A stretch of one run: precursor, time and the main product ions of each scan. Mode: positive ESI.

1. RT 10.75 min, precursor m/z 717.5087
184.0727 = 1.000
306.2773 = 0.496
307.2815 = 0.161
308.2934 = 0.130
104.1042 = 0.114
313.2721 = 0.086
144.0792 = 0.084
310.3086 = 0.080
185.0764 = 0.075
215.1392 = 0.070
244.1623 = 0.063

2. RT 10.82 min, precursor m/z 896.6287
572.5255 = 1.000
282.2784 = 0.518
554.5123 = 0.499
573.5248 = 0.351
555.5132 = 0.300
264.2689 = 0.272
300.2882 = 0.262
272.2551 = 0.156
536.4993 = 0.145
574.5283 = 0.119
252.2682 = 0.118
265.2531 = 0.091
283.2827 = 0.077
254.2451 = 0.053

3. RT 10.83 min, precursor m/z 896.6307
572.5231 = 1.000
282.2776 = 0.435
554.5149 = 0.424
573.5284 = 0.379
300.2893 = 0.215
555.5124 = 0.159
264.2672 = 0.142
896.6329 = 0.112
574.5299 = 0.097
318.3021 = 0.093
283.2806 = 0.093
272.2570 = 0.089
536.5025 = 0.089
301.2901 = 0.086

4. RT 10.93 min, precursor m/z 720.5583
184.0736 = 1.000
308.2921 = 0.275
720.5579 = 0.196
185.0749 = 0.165
282.2797 = 0.105
313.2758 = 0.100
306.2757 = 0.098
310.3001 = 0.072
309.2968 = 0.060
558.5076 = 0.055

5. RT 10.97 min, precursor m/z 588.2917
301.1531 = 1.000
299.1371 = 0.347
588.2934 = 0.234
586.2740 = 0.182
302.1570 = 0.174
289.1495 = 0.152
288.1438 = 0.120
286.1285 = 0.109
303.1563 = 0.091
273.1237 = 0.079
273.1548 = 0.078
300.1381 = 0.068
199.0823 = 0.061
225.1092 = 0.060

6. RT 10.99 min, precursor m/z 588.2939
301.1544 = 1.000
288.1433 = 0.281
588.2933 = 0.280
299.1385 = 0.230
586.2802 = 0.185
302.1595 = 0.184
273.1230 = 0.146
273.1587 = 0.061
300.1476 = 0.053
585.2560 = 0.040
271.1089 = 0.040

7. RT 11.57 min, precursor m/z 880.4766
305.9795 = 1.000
880.4764 = 0.385
309.2731 = 0.098
204.8917 = 0.098
104.1089 = 0.071
878.4874 = 0.064
303.9879 = 0.057
285.0195 = 0.053
306.9852 = 0.052

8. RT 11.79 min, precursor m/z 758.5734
184.0753 = 1.000
758.5732 = 0.601
185.0761 = 0.114
124.9999 = 0.060

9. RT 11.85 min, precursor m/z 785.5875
184.0728 = 1.000
782.5615 = 0.242
781.5538 = 0.173
785.5831 = 0.127
146.9802 = 0.106
783.5598 = 0.097
185.0770 = 0.077
264.2681 = 0.066
576.5043 = 0.063
784.0521 = 0.060
478.3252 = 0.048
723.4854 = 0.048
783.0244 = 0.046
722.4713 = 0.045

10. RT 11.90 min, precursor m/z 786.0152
184.0737 = 1.000
782.5658 = 0.188
783.5590 = 0.149
786.0114 = 0.112
203.1269 = 0.095
261.1692 = 0.079
783.0360 = 0.075
784.0366 = 0.068
781.5745 = 0.056
185.0786 = 0.049
233.1702 = 0.046
146.9845 = 0.044
264.2598 = 0.044
598.4930 = 0.040

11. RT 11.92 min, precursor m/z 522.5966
522.5955 = 1.000

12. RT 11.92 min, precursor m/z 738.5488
738.5494 = 1.000
184.0716 = 0.111
166.0954 = 0.071
101.0682 = 0.065
735.5719 = 0.053
306.2769 = 0.052
735.6614 = 0.050
165.1104 = 0.046
735.4509 = 0.044
734.5635 = 0.041
736.6653 = 0.040
389.2578 = 0.039
200.1201 = 0.037

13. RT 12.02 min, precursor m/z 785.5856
184.0728 = 1.000
781.5477 = 0.308
785.5815 = 0.195
782.5566 = 0.169
146.9798 = 0.143
185.0759 = 0.121
147.9859 = 0.066
783.0370 = 0.066
782.7297 = 0.059
598.4830 = 0.059
124.9988 = 0.056
783.1675 = 0.051
783.5598 = 0.046
577.5035 = 0.043

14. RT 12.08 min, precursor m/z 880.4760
305.9819 = 1.000
306.9803 = 0.265
880.4745 = 0.222
250.2513 = 0.113
309.2753 = 0.109
264.2670 = 0.106
303.9856 = 0.092
878.4874 = 0.075
238.2521 = 0.070
534.5268 = 0.069
858.6335 = 0.053
576.5034 = 0.051
553.5403 = 0.047
104.1071 = 0.043

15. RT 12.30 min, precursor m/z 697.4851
697.4871 = 1.000
415.3003 = 0.100
469.2790 = 0.100
497.3135 = 0.091
498.2961 = 0.086
441.2467 = 0.086
470.2752 = 0.068
144.0778 = 0.065
229.2164 = 0.059
227.1962 = 0.056
383.2942 = 0.054

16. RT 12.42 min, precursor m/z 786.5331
124.0865 = 1.000
184.0726 = 0.389
784.5839 = 0.135
123.0924 = 0.094
495.2652 = 0.079
663.4432 = 0.066
125.0824 = 0.064
664.4609 = 0.052
782.5493 = 0.043
109.0393 = 0.042
335.2533 = 0.038
551.3321 = 0.035
146.9822 = 0.030

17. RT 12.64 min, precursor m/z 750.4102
709.3819 = 1.000
710.3821 = 0.337
711.3802 = 0.318
184.0701 = 0.175
712.3840 = 0.090
713.3875 = 0.071
693.3516 = 0.069
748.5212 = 0.062
747.4871 = 0.054

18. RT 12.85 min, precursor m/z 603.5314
603.5299 = 1.000
600.5012 = 0.185
601.5087 = 0.123
600.5752 = 0.061

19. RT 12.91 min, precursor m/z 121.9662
121.9656 = 1.000
103.9542 = 0.594
105.0709 = 0.284
107.0586 = 0.280

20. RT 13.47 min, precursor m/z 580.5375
297.2788 = 1.000
265.2530 = 0.489
298.2822 = 0.303
577.5090 = 0.259
247.2405 = 0.173
266.2555 = 0.126
149.1312 = 0.110
121.1001 = 0.108
135.1150 = 0.102
578.5099 = 0.102
248.2458 = 0.083
109.1024 = 0.079
177.1620 = 0.079
185.1523 = 0.078

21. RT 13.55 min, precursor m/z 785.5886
184.0726 = 1.000
785.5773 = 0.249
781.5568 = 0.109
782.5443 = 0.091
233.1791 = 0.090
146.9868 = 0.077
233.0307 = 0.074
783.5641 = 0.071
618.5043 = 0.063
417.2391 = 0.062
138.0527 = 0.059
617.5132 = 0.059

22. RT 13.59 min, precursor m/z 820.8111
242.2847 = 1.000
243.2860 = 0.224
226.9500 = 0.164
184.0725 = 0.089
226.9787 = 0.084

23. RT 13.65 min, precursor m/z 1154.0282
601.5168 = 1.000
602.5198 = 0.585
575.5007 = 0.545
576.4999 = 0.422
577.5117 = 0.100
297.2787 = 0.099
247.2424 = 0.087
603.5363 = 0.066
574.4934 = 0.054
298.2786 = 0.045
579.5390 = 0.045
553.5242 = 0.045

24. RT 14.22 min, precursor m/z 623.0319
540.0077 = 1.000
623.0347 = 0.743
331.9509 = 0.652
475.9954 = 0.583
477.9921 = 0.575
393.9688 = 0.475
558.0135 = 0.453
455.9872 = 0.420
125.9917 = 0.392
415.9773 = 0.373
186.9578 = 0.323
541.0004 = 0.307
413.9752 = 0.287
353.9532 = 0.273

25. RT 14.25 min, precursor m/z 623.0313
623.0305 = 1.000
540.0054 = 0.680
351.9591 = 0.557
558.0171 = 0.396
331.9518 = 0.348
475.9941 = 0.348
393.9691 = 0.322
415.9677 = 0.273
477.9972 = 0.269
353.9553 = 0.242
248.9765 = 0.220
289.9390 = 0.195
373.9663 = 0.188
457.9864 = 0.188

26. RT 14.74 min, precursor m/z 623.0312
623.0375 = 1.000
393.9653 = 0.847
540.0036 = 0.768
477.9863 = 0.579
455.9884 = 0.514
558.0127 = 0.448
311.9457 = 0.372
373.9645 = 0.309
247.9282 = 0.292
413.9927 = 0.287
333.9542 = 0.276
371.9702 = 0.270
351.9654 = 0.260
331.9524 = 0.257

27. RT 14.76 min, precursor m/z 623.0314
623.0317 = 1.000
540.0056 = 0.503
558.0186 = 0.430
331.9501 = 0.392
477.9905 = 0.354
393.9690 = 0.326
455.9900 = 0.236
247.9377 = 0.232
413.9836 = 0.202
247.9996 = 0.198
289.9413 = 0.177
349.9691 = 0.139
287.9521 = 0.135

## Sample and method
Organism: Homo sapiens
MS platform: maXis
Study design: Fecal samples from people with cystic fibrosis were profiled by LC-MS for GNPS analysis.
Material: feces
Clinical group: cystic fibrosis
Project: CF Fecal study
